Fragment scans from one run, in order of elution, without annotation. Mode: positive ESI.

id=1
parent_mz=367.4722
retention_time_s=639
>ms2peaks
[157.132, 17]
[187.103, 28]
[213.084, 17]
[225.129, 20]
[227.186, 100]
[228.133, 32]
[229.139, 64]
[239.108, 28]
[251.138, 19]
[253.104, 19]
[255.090, 15]
[271.126, 22]
[307.166, 31]
[311.097, 21]
[321.231, 95]
[322.220, 19]
[349.189, 48]
[350.263, 20]
$$$$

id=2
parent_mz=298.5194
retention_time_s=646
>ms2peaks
[208.969, 7]
[215.240, 11]
[239.178, 5]
[243.178, 6]
[251.241, 8]
[261.178, 10]
[278.898, 9]
[279.182, 100]
[280.270, 9]
[281.022, 5]
$$$$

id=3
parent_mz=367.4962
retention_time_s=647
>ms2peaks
[187.168, 25]
[191.166, 13]
[197.097, 14]
[215.096, 24]
[225.194, 23]
[227.172, 77]
[228.098, 15]
[229.110, 48]
[267.135, 26]
[279.132, 18]
[283.991, 14]
[307.255, 26]
[311.181, 17]
[321.178, 100]
[331.192, 16]
[348.230, 40]
[349.202, 66]
[350.120, 18]
$$$$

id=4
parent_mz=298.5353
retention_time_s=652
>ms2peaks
[128.084, 4]
[165.036, 4]
[181.189, 6]
[183.104, 68]
[184.177, 7]
[195.151, 4]
[213.046, 5]
[243.085, 7]
[251.199, 8]
[253.022, 5]
[261.268, 9]
[278.777, 5]
[279.208, 100]
[280.207, 12]
$$$$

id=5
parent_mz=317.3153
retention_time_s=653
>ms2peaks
[159.052, 23]
[165.053, 19]
[211.032, 19]
[217.053, 20]
[218.147, 23]
[219.074, 42]
[225.091, 25]
[229.241, 27]
[229.929, 16]
[235.055, 27]
[244.991, 23]
[247.275, 19]
[251.054, 22]
[257.204, 54]
[297.152, 100]
[298.064, 49]
[299.175, 65]
[300.116, 60]
$$$$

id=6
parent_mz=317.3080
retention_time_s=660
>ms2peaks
[106.147, 44]
[181.053, 24]
[189.022, 22]
[201.147, 23]
[217.015, 33]
[229.000, 23]
[245.118, 27]
[247.094, 71]
[255.321, 29]
[259.102, 47]
[261.181, 26]
[270.094, 24]
[274.123, 26]
[297.235, 100]
[298.134, 46]
[299.082, 55]
[302.263, 49]
[302.991, 30]
$$$$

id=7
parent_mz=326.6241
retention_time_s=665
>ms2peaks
[186.214, 100]
[187.211, 17]
[307.222, 27]
[308.157, 8]
$$$$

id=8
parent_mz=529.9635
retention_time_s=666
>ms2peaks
[171.143, 22]
[173.050, 37]
[265.155, 33]
[283.206, 88]
[284.172, 21]
[323.227, 27]
[325.210, 21]
[385.121, 21]
[392.192, 53]
[402.153, 46]
[420.203, 100]
[421.150, 23]
[502.230, 75]
[503.255, 27]
[510.270, 55]
[511.248, 33]
[512.189, 85]
[513.235, 30]
$$$$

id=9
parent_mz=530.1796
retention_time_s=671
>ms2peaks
[173.121, 17]
[265.193, 12]
[283.169, 44]
[385.200, 13]
[392.204, 10]
[402.196, 64]
[403.241, 13]
[411.332, 37]
[419.215, 32]
[420.204, 100]
[421.207, 29]
[422.205, 11]
[424.213, 10]
[502.290, 8]
[510.276, 41]
[511.296, 22]
[512.282, 34]
[513.270, 16]
$$$$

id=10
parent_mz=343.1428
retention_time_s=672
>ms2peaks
[175.133, 24]
[187.183, 24]
[213.069, 22]
[215.145, 44]
[219.119, 22]
[227.194, 31]
[229.182, 20]
[240.213, 25]
[255.124, 22]
[267.194, 28]
[269.187, 41]
[273.117, 20]
[283.200, 29]
[297.201, 18]
[307.203, 61]
[323.159, 55]
[324.162, 36]
[325.182, 100]
$$$$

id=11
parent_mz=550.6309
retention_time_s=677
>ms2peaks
[236.073, 100]
[237.054, 8]
[238.014, 11]
[272.123, 5]
[294.116, 11]
[532.310, 5]
[533.197, 6]
$$$$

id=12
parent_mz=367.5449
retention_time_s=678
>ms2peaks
[159.093, 14]
[173.131, 15]
[211.111, 14]
[213.123, 21]
[215.159, 29]
[225.120, 24]
[227.162, 23]
[253.197, 18]
[267.209, 57]
[268.165, 53]
[269.183, 19]
[297.126, 16]
[307.203, 23]
[321.219, 100]
[322.227, 22]
[331.247, 21]
[349.210, 92]
[350.201, 24]
$$$$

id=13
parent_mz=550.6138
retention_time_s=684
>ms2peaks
[185.102, 7]
[236.066, 70]
[237.034, 19]
[238.090, 8]
[240.108, 6]
[258.164, 11]
[294.107, 15]
[295.042, 6]
[393.087, 7]
[423.320, 7]
[425.175, 7]
[432.242, 6]
[440.125, 6]
[504.344, 6]
[531.233, 13]
[532.226, 11]
[533.205, 100]
[534.247, 21]
$$$$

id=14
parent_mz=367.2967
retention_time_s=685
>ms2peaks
[157.132, 28]
[187.103, 29]
[213.083, 30]
[225.087, 30]
[227.202, 100]
[228.200, 29]
[229.178, 47]
[251.153, 28]
[253.148, 40]
[265.171, 39]
[266.219, 30]
[267.207, 52]
[305.199, 32]
[307.208, 39]
[319.206, 43]
[321.229, 86]
[347.212, 56]
[349.197, 90]
$$$$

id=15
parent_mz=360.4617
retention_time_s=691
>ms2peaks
[262.012, 5]
[268.270, 100]
[269.295, 18]
[275.158, 5]
[283.042, 4]
[289.020, 5]
[299.266, 6]
[315.068, 4]
[323.265, 10]
[340.049, 4]
[341.163, 12]
[342.326, 5]
$$$$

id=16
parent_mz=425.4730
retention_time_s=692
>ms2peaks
[255.183, 9]
[263.174, 7]
[265.168, 8]
[281.128, 10]
[283.020, 7]
[309.148, 10]
[323.155, 9]
[354.216, 7]
[355.117, 7]
[365.180, 58]
[366.204, 12]
[379.208, 8]
[380.181, 10]
[389.293, 13]
[406.203, 26]
[407.289, 100]
[408.183, 37]
[409.216, 15]
$$$$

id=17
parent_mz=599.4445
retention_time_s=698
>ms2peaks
[488.286, 4]
[493.236, 5]
[501.120, 5]
[534.605, 4]
[535.413, 7]
[555.264, 9]
[562.470, 32]
[563.543, 9]
[580.424, 100]
[581.005, 9]
[581.453, 30]
[582.300, 24]
[582.499, 4]
[583.276, 12]
$$$$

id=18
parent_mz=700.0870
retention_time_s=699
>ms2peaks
[227.125, 8]
[244.101, 11]
[245.127, 61]
[246.082, 9]
[277.106, 17]
[295.146, 26]
[296.124, 8]
[337.154, 36]
[339.175, 45]
[344.265, 32]
[355.164, 100]
[356.164, 26]
[454.324, 10]
[664.434, 9]
[680.407, 67]
[681.403, 31]
[682.414, 76]
[683.419, 15]
$$$$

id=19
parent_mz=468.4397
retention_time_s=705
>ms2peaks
[311.303, 29]
[312.265, 8]
[328.331, 8]
[368.342, 100]
[369.346, 25]
$$$$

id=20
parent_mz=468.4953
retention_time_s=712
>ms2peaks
[311.275, 27]
[312.246, 9]
[313.262, 5]
[315.188, 5]
[328.263, 16]
[329.154, 6]
[335.096, 7]
[355.036, 18]
[368.377, 100]
[369.375, 21]
[408.362, 8]
[409.283, 6]
[423.235, 6]
[449.277, 21]
[450.305, 15]
[451.207, 14]
[452.169, 7]
[452.390, 6]
$$$$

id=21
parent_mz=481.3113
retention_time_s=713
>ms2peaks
[283.158, 10]
[353.194, 9]
[355.194, 100]
[356.191, 29]
[357.251, 5]
[371.179, 30]
[372.242, 5]
[383.229, 6]
[437.167, 4]
[461.291, 16]
[462.180, 5]
[463.261, 16]
[464.225, 4]
[465.172, 10]
$$$$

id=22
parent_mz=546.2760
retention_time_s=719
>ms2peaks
[201.142, 5]
[281.203, 10]
[283.219, 14]
[305.270, 5]
[323.179, 6]
[377.227, 6]
[378.202, 5]
[394.226, 15]
[395.151, 10]
[493.270, 6]
[501.271, 6]
[509.202, 9]
[510.274, 22]
[511.246, 13]
[526.236, 32]
[527.265, 31]
[528.236, 100]
[529.202, 36]
$$$$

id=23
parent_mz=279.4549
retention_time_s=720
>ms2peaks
[131.063, 28]
[135.059, 42]
[137.087, 29]
[147.074, 21]
[149.155, 54]
[159.109, 24]
[163.073, 28]
[165.088, 19]
[173.131, 31]
[177.090, 36]
[181.088, 38]
[191.085, 36]
[208.093, 91]
[209.062, 65]
[223.164, 37]
[237.150, 41]
[243.169, 100]
[261.235, 73]
$$$$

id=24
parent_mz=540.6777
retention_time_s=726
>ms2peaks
[161.032, 57]
[179.067, 22]
[208.026, 14]
[215.021, 15]
[243.181, 39]
[246.104, 28]
[248.065, 26]
[261.195, 100]
[262.213, 35]
[264.098, 39]
[277.117, 15]
[282.004, 25]
[391.228, 38]
[409.290, 28]
[434.223, 26]
[449.258, 14]
[509.286, 14]
[522.296, 36]
$$$$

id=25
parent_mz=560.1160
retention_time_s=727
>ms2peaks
[285.199, 18]
[375.297, 12]
[381.284, 18]
[383.315, 22]
[391.256, 46]
[392.214, 14]
[393.292, 24]
[401.251, 26]
[409.272, 41]
[427.258, 69]
[510.224, 21]
[511.234, 15]
[528.232, 46]
[529.307, 20]
[540.277, 97]
[541.265, 36]
[542.283, 100]
[543.320, 28]
$$$$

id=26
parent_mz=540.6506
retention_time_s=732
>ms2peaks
[179.065, 31]
[239.068, 76]
[243.141, 36]
[261.178, 65]
[317.237, 31]
[391.327, 53]
[409.294, 31]
[421.327, 47]
[427.257, 28]
[434.185, 33]
[465.133, 29]
[479.305, 63]
[480.283, 42]
[500.223, 38]
[521.395, 54]
[522.308, 79]
[523.353, 100]
[524.243, 66]
$$$$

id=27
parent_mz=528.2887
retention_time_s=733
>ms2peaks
[281.265, 22]
[295.175, 32]
[297.242, 13]
[323.217, 29]
[376.239, 10]
[392.064, 11]
[394.228, 9]
[404.191, 10]
[418.233, 9]
[420.197, 57]
[421.189, 15]
[422.235, 84]
[423.243, 15]
[492.172, 12]
[495.170, 10]
[510.248, 90]
[511.233, 100]
[512.244, 34]
$$$$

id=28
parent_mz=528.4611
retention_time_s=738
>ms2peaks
[281.114, 22]
[282.194, 8]
[295.189, 15]
[323.181, 11]
[378.208, 9]
[402.170, 14]
[416.199, 12]
[418.200, 13]
[420.235, 43]
[421.214, 14]
[422.260, 52]
[423.209, 9]
[493.235, 10]
[494.197, 7]
[509.396, 9]
[510.288, 100]
[511.211, 88]
[512.236, 20]
$$$$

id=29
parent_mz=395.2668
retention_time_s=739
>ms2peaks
[225.127, 12]
[241.142, 16]
[251.122, 21]
[253.134, 12]
[267.204, 12]
[269.158, 51]
[293.185, 42]
[294.205, 13]
[305.171, 10]
[307.203, 26]
[311.197, 100]
[312.246, 17]
[325.188, 24]
[335.197, 11]
[375.285, 40]
[376.284, 11]
[377.276, 89]
[378.322, 23]
$$$$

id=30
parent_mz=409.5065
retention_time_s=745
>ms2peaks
[199.099, 6]
[209.142, 7]
[211.110, 69]
[212.102, 13]
[213.127, 9]
[225.118, 8]
[241.121, 6]
[251.145, 16]
[254.104, 5]
[265.054, 7]
[267.119, 9]
[269.149, 100]
[270.120, 11]
[285.111, 7]
[307.166, 7]
[321.149, 7]
[391.304, 28]
[392.234, 10]
$$$$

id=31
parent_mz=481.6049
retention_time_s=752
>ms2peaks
[355.210, 100]
[356.146, 16]
[453.361, 67]
[463.235, 5]
$$$$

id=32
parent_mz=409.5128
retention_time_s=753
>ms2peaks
[173.074, 14]
[211.101, 75]
[225.159, 15]
[241.122, 16]
[251.124, 18]
[265.122, 32]
[267.116, 31]
[269.144, 100]
[270.175, 20]
[283.097, 13]
[285.120, 18]
[307.107, 16]
[321.026, 19]
[363.228, 13]
[365.233, 19]
[390.196, 18]
[391.256, 69]
[392.256, 20]
$$$$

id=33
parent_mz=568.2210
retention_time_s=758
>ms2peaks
[283.114, 14]
[297.965, 19]
[336.212, 16]
[387.239, 13]
[392.110, 12]
[404.233, 100]
[405.247, 32]
[444.203, 13]
[459.224, 17]
[460.200, 11]
[532.448, 9]
[533.278, 9]
[540.377, 14]
[548.473, 18]
[549.251, 9]
[550.229, 27]
[550.517, 14]
[551.636, 21]
$$$$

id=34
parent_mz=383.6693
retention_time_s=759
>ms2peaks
[149.171, 27]
[171.169, 20]
[179.059, 36]
[215.207, 23]
[217.152, 30]
[219.056, 56]
[229.160, 30]
[242.054, 31]
[244.053, 30]
[252.075, 26]
[255.059, 33]
[275.129, 28]
[294.306, 24]
[303.897, 21]
[343.168, 29]
[364.161, 48]
[365.175, 100]
[367.147, 31]
$$$$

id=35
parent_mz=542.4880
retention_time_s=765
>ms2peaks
[161.044, 52]
[178.099, 29]
[189.074, 10]
[202.113, 10]
[208.074, 34]
[214.996, 11]
[220.079, 11]
[230.069, 13]
[245.193, 39]
[246.126, 22]
[248.060, 100]
[249.021, 17]
[261.186, 11]
[263.162, 70]
[264.151, 27]
[492.258, 10]
[510.279, 13]
[524.298, 15]
$$$$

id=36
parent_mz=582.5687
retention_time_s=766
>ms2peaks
[214.029, 30]
[217.242, 16]
[227.061, 17]
[228.076, 14]
[271.020, 15]
[302.018, 100]
[308.206, 30]
[310.126, 12]
[326.251, 18]
[337.177, 12]
[463.301, 16]
[522.449, 15]
[548.390, 45]
[563.238, 18]
[564.195, 20]
[564.472, 28]
[565.950, 15]
[566.519, 69]
$$$$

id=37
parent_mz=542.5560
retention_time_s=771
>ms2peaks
[161.106, 38]
[173.101, 20]
[178.059, 23]
[179.057, 21]
[234.069, 19]
[245.145, 37]
[248.043, 51]
[249.020, 22]
[262.178, 21]
[263.205, 71]
[264.144, 23]
[295.199, 39]
[297.204, 21]
[434.208, 20]
[451.242, 19]
[524.223, 47]
[525.241, 40]
[526.218, 100]
$$$$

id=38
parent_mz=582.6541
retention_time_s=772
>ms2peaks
[282.022, 5]
[302.096, 8]
[308.298, 5]
[310.171, 7]
[371.199, 5]
[460.159, 14]
[521.312, 6]
[532.301, 6]
[537.393, 4]
[539.268, 4]
[548.455, 10]
[550.265, 19]
[563.408, 9]
[564.171, 35]
[564.519, 16]
[565.183, 13]
[565.364, 5]
[566.387, 100]
$$$$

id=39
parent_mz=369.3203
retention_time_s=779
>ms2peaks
[159.073, 27]
[171.053, 26]
[187.193, 40]
[189.105, 32]
[199.118, 35]
[213.120, 33]
[216.093, 25]
[227.035, 25]
[241.143, 62]
[255.135, 32]
[293.238, 26]
[307.223, 27]
[321.271, 56]
[322.134, 29]
[324.241, 39]
[349.252, 100]
[351.209, 50]
[355.037, 30]
$$$$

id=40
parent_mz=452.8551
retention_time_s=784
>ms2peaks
[281.107, 11]
[295.114, 25]
[309.107, 100]
[312.390, 48]
[325.159, 56]
[410.218, 29]
[411.209, 85]
[413.198, 56]
[431.152, 10]
[431.850, 13]
[432.279, 14]
[432.864, 16]
[433.165, 12]
[433.377, 14]
[433.875, 10]
[435.208, 11]
[450.347, 11]
[451.268, 9]
$$$$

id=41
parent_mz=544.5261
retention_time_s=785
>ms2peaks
[281.146, 10]
[282.159, 5]
[293.159, 5]
[295.255, 9]
[296.240, 5]
[323.227, 9]
[363.220, 7]
[393.140, 6]
[408.142, 6]
[420.263, 7]
[434.161, 100]
[435.163, 24]
[436.199, 14]
[437.225, 5]
[508.254, 11]
[509.227, 12]
[526.209, 61]
[527.206, 21]
$$$$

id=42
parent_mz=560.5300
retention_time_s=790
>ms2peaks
[281.175, 39]
[295.179, 10]
[323.202, 100]
[324.174, 20]
[402.224, 9]
[420.233, 30]
[422.206, 23]
[424.230, 14]
[452.207, 32]
[453.204, 8]
[510.245, 33]
[511.241, 31]
[512.220, 8]
[525.219, 9]
[528.206, 66]
[529.308, 18]
[542.276, 52]
[543.269, 16]
$$$$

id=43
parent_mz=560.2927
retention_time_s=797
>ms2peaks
[279.237, 11]
[281.161, 42]
[295.205, 20]
[323.163, 100]
[324.204, 28]
[406.112, 11]
[420.207, 28]
[422.165, 28]
[435.253, 12]
[452.116, 46]
[499.322, 14]
[510.231, 87]
[511.290, 42]
[528.208, 74]
[529.145, 16]
[541.080, 14]
[542.224, 82]
[543.320, 27]
$$$$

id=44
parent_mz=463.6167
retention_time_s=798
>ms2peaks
[355.180, 100]
[356.169, 26]
[419.161, 6]
[423.168, 5]
[445.253, 21]
[446.177, 12]
$$$$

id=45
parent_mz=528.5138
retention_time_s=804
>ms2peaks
[173.071, 11]
[185.136, 13]
[187.064, 12]
[215.151, 11]
[225.072, 10]
[259.988, 14]
[281.098, 15]
[295.287, 13]
[297.179, 17]
[298.221, 16]
[323.173, 72]
[324.268, 15]
[392.130, 48]
[393.237, 16]
[418.143, 100]
[419.149, 29]
[420.190, 89]
[421.202, 43]
$$$$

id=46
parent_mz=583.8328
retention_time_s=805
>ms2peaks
[227.057, 8]
[228.081, 16]
[269.985, 7]
[271.019, 10]
[284.018, 10]
[302.047, 19]
[463.294, 6]
[490.276, 100]
[491.309, 52]
[492.275, 12]
[532.199, 7]
[533.270, 47]
[533.778, 5]
[534.262, 81]
[535.312, 27]
[564.247, 100]
[565.245, 36]
[567.269, 9]
$$$$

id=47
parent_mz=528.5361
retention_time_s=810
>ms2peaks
[147.133, 10]
[173.098, 7]
[175.136, 11]
[187.086, 8]
[215.180, 13]
[239.135, 8]
[281.236, 23]
[297.263, 11]
[323.219, 34]
[324.227, 11]
[392.163, 32]
[402.209, 8]
[418.166, 41]
[419.184, 11]
[420.163, 100]
[421.217, 22]
[510.309, 23]
[511.343, 13]
$$$$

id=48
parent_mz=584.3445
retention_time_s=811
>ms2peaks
[231.057, 6]
[285.081, 5]
[293.087, 6]
[302.078, 9]
[315.179, 5]
[328.287, 7]
[415.301, 9]
[458.370, 11]
[473.353, 5]
[510.313, 5]
[523.271, 6]
[547.361, 6]
[548.382, 5]
[562.507, 7]
[564.531, 54]
[565.301, 29]
[566.439, 100]
[567.406, 43]
$$$$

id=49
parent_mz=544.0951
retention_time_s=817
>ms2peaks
[161.033, 12]
[162.107, 14]
[208.034, 11]
[217.222, 9]
[220.181, 10]
[245.174, 9]
[248.053, 35]
[263.207, 9]
[265.117, 11]
[295.180, 11]
[297.219, 11]
[421.153, 9]
[434.185, 9]
[510.396, 11]
[524.332, 15]
[525.223, 20]
[526.256, 100]
[527.200, 27]
$$$$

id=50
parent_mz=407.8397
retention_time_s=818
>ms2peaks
[171.073, 10]
[173.082, 16]
[199.081, 19]
[203.081, 9]
[225.050, 36]
[229.183, 14]
[239.141, 24]
[247.123, 14]
[263.072, 14]
[265.164, 17]
[281.136, 17]
[305.125, 19]
[319.214, 22]
[323.160, 11]
[337.163, 11]
[371.224, 42]
[389.216, 100]
[390.211, 21]
$$$$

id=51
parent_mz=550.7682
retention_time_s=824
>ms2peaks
[294.287, 100]
[295.312, 14]
[300.256, 25]
[532.452, 10]
[533.283, 4]
$$$$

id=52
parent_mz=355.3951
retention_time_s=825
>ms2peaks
[185.116, 22]
[187.151, 46]
[213.122, 45]
[215.155, 56]
[227.142, 33]
[231.151, 44]
[239.147, 23]
[241.160, 39]
[255.190, 100]
[256.204, 53]
[257.202, 35]
[259.128, 36]
[295.198, 39]
[299.120, 24]
[309.216, 97]
[310.247, 26]
[319.181, 19]
[337.208, 79]
$$$$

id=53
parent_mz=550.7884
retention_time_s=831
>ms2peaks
[280.296, 5]
[282.340, 9]
[294.247, 100]
[295.257, 18]
[296.282, 57]
[297.246, 16]
[298.350, 11]
[300.238, 22]
[301.298, 5]
[507.357, 11]
[513.415, 7]
[515.346, 4]
[532.187, 5]
[532.438, 10]
[532.634, 5]
[533.241, 25]
$$$$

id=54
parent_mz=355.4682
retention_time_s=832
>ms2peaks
[161.074, 21]
[171.080, 21]
[185.114, 23]
[187.120, 22]
[199.126, 30]
[213.167, 26]
[215.161, 40]
[231.050, 29]
[253.137, 23]
[255.193, 96]
[257.152, 24]
[259.057, 27]
[269.208, 22]
[295.200, 42]
[299.147, 34]
[309.226, 100]
[319.171, 22]
[337.235, 69]
$$$$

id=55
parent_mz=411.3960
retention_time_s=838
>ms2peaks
[173.083, 20]
[191.102, 19]
[205.096, 20]
[251.122, 17]
[267.180, 23]
[269.163, 35]
[271.192, 18]
[283.141, 12]
[284.137, 23]
[285.169, 100]
[286.155, 21]
[287.147, 93]
[288.121, 18]
[323.222, 20]
[341.232, 43]
[353.257, 23]
[393.294, 41]
[394.281, 13]
$$$$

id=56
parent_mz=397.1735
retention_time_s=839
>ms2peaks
[149.165, 11]
[211.174, 17]
[213.083, 12]
[251.182, 12]
[252.078, 10]
[268.174, 12]
[269.168, 31]
[270.181, 19]
[283.254, 13]
[293.208, 23]
[294.209, 10]
[311.192, 88]
[312.236, 21]
[321.116, 11]
[337.229, 18]
[377.269, 100]
[378.287, 25]
[379.136, 13]
$$$$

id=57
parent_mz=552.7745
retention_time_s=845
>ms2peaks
[282.246, 8]
[296.283, 100]
[297.266, 18]
[300.245, 18]
[534.582, 5]
$$$$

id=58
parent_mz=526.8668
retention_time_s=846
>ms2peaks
[270.273, 100]
[271.292, 33]
[282.284, 11]
[300.261, 22]
[323.159, 4]
[490.507, 4]
[508.454, 7]
$$$$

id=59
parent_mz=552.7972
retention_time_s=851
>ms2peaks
[266.222, 4]
[282.248, 8]
[296.260, 100]
[297.220, 17]
[300.247, 21]
[477.366, 10]
[534.305, 7]
[534.491, 6]
[535.450, 4]
$$$$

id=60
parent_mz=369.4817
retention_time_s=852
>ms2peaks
[159.068, 23]
[163.118, 24]
[173.212, 21]
[187.090, 51]
[213.147, 29]
[227.156, 40]
[229.196, 29]
[245.153, 21]
[253.189, 26]
[255.179, 30]
[267.227, 23]
[269.203, 57]
[270.257, 50]
[271.283, 22]
[273.139, 55]
[309.210, 67]
[323.254, 100]
[351.212, 97]
$$$$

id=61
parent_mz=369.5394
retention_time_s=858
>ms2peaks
[147.148, 16]
[159.113, 20]
[187.108, 29]
[215.228, 24]
[227.099, 57]
[229.189, 31]
[245.120, 31]
[255.148, 21]
[257.245, 18]
[269.196, 54]
[270.282, 45]
[271.237, 28]
[273.089, 17]
[281.211, 32]
[309.252, 36]
[313.102, 18]
[323.266, 100]
[351.223, 77]
$$$$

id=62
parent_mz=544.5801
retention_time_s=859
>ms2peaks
[160.977, 35]
[177.984, 38]
[227.106, 28]
[248.007, 100]
[265.227, 75]
[285.284, 72]
[295.239, 43]
[349.205, 27]
[403.281, 25]
[485.336, 24]
[498.394, 24]
[499.390, 28]
[502.058, 24]
[508.239, 31]
[525.263, 52]
[526.219, 56]
[527.284, 70]
[528.475, 30]
$$$$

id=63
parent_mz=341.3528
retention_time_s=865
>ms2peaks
[109.139, 5]
[123.134, 5]
[149.126, 11]
[161.142, 6]
[163.114, 11]
[177.126, 5]
[191.110, 7]
[203.237, 6]
[217.253, 9]
[220.266, 5]
[231.143, 12]
[254.176, 6]
[285.197, 5]
[304.272, 76]
[305.228, 8]
[321.287, 8]
[322.285, 100]
[323.298, 12]
$$$$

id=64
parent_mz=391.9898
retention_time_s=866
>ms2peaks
[148.986, 45]
[166.977, 18]
[199.050, 5]
[211.082, 5]
[213.015, 6]
[237.134, 6]
[253.139, 10]
[260.833, 6]
[267.164, 14]
[268.143, 100]
[269.156, 19]
[278.758, 11]
[279.169, 13]
[307.187, 7]
[333.258, 6]
[335.208, 7]
[373.184, 5]
[375.273, 6]
$$$$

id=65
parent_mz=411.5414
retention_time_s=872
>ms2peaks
[173.082, 4]
[190.054, 5]
[217.034, 4]
[227.095, 4]
[251.175, 9]
[259.151, 5]
[267.229, 6]
[268.130, 10]
[269.224, 7]
[283.167, 12]
[287.095, 6]
[297.244, 5]
[301.109, 5]
[335.224, 9]
[366.288, 4]
[392.345, 6]
[393.273, 100]
[394.341, 26]
$$$$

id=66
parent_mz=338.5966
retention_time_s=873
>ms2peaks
[114.005, 6]
[125.120, 6]
[128.060, 10]
[135.096, 11]
[149.097, 20]
[163.149, 10]
[165.153, 5]
[177.191, 7]
[205.206, 6]
[212.211, 10]
[219.219, 9]
[225.024, 7]
[261.276, 9]
[268.299, 6]
[303.277, 86]
[304.262, 11]
[321.258, 100]
[322.321, 15]
$$$$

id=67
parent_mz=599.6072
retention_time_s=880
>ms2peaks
[313.059, 8]
[331.294, 8]
[344.120, 9]
[371.214, 22]
[432.195, 49]
[449.113, 10]
[506.514, 20]
[509.205, 10]
[537.293, 8]
[553.385, 9]
[555.215, 24]
[555.403, 9]
[569.209, 9]
[580.555, 17]
[581.483, 10]
[582.487, 100]
[583.485, 45]
[597.478, 13]
$$$$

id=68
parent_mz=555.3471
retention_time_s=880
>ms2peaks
[282.261, 11]
[298.322, 100]
[299.300, 18]
[300.268, 17]
[511.258, 5]
[536.423, 12]
[537.355, 7]
$$$$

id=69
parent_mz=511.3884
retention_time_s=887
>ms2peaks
[197.056, 15]
[199.143, 11]
[252.283, 9]
[255.145, 100]
[256.163, 19]
[258.033, 25]
[259.142, 17]
[283.187, 23]
[327.152, 14]
[349.085, 11]
[395.352, 16]
[407.248, 10]
[408.236, 9]
[449.455, 10]
[465.272, 17]
[467.344, 17]
[492.379, 19]
[493.452, 13]
$$$$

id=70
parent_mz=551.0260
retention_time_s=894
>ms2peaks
[280.230, 13]
[287.180, 4]
[296.291, 8]
[298.366, 100]
[299.295, 17]
[326.250, 9]
[393.101, 7]
[425.144, 10]
[465.188, 12]
[466.278, 4]
[532.414, 8]
[533.232, 35]
[534.259, 7]
[534.722, 5]
[535.359, 66]
$$$$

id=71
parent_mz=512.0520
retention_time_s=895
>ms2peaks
[197.107, 14]
[215.990, 4]
[253.057, 4]
[255.136, 100]
[256.120, 10]
[258.078, 7]
[283.107, 5]
[327.097, 5]
[352.897, 4]
[368.084, 4]
[395.116, 6]
[466.362, 5]
[467.157, 7]
[477.176, 7]
[493.257, 13]
[495.121, 6]
$$$$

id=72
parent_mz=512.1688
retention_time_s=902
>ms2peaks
[255.114, 100]
[256.136, 37]
[258.105, 20]
[260.102, 17]
[283.165, 57]
[303.120, 38]
[304.028, 16]
[317.188, 18]
[327.173, 63]
[377.265, 17]
[380.272, 16]
[413.334, 22]
[423.143, 20]
[451.402, 21]
[467.166, 33]
[492.377, 27]
[493.277, 68]
[495.296, 95]
$$$$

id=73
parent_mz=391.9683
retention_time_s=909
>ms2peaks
[149.081, 7]
[171.051, 10]
[173.049, 42]
[181.119, 6]
[211.080, 7]
[223.096, 8]
[225.055, 11]
[227.176, 6]
[237.114, 17]
[249.172, 6]
[251.147, 10]
[265.156, 100]
[266.119, 75]
[267.120, 43]
[268.218, 20]
[307.134, 10]
[308.257, 9]
[321.188, 15]
$$$$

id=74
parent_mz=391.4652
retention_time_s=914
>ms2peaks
[149.035, 16]
[173.057, 28]
[211.056, 9]
[223.126, 11]
[225.094, 12]
[237.095, 11]
[247.105, 13]
[265.117, 100]
[266.142, 95]
[267.122, 34]
[278.965, 8]
[279.224, 7]
[303.186, 6]
[307.148, 11]
[321.183, 16]
[335.161, 9]
[372.241, 16]
[373.246, 16]
$$$$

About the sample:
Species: Fungi
Acquired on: amaZon X
Study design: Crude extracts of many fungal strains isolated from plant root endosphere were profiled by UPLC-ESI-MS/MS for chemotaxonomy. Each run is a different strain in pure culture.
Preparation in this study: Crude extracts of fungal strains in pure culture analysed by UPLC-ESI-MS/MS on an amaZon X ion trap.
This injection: setting: root endosphere isolate; material: crude extract of pure fungal culture; method: UPLC-ESI-MS/MS, amaZon X
Title: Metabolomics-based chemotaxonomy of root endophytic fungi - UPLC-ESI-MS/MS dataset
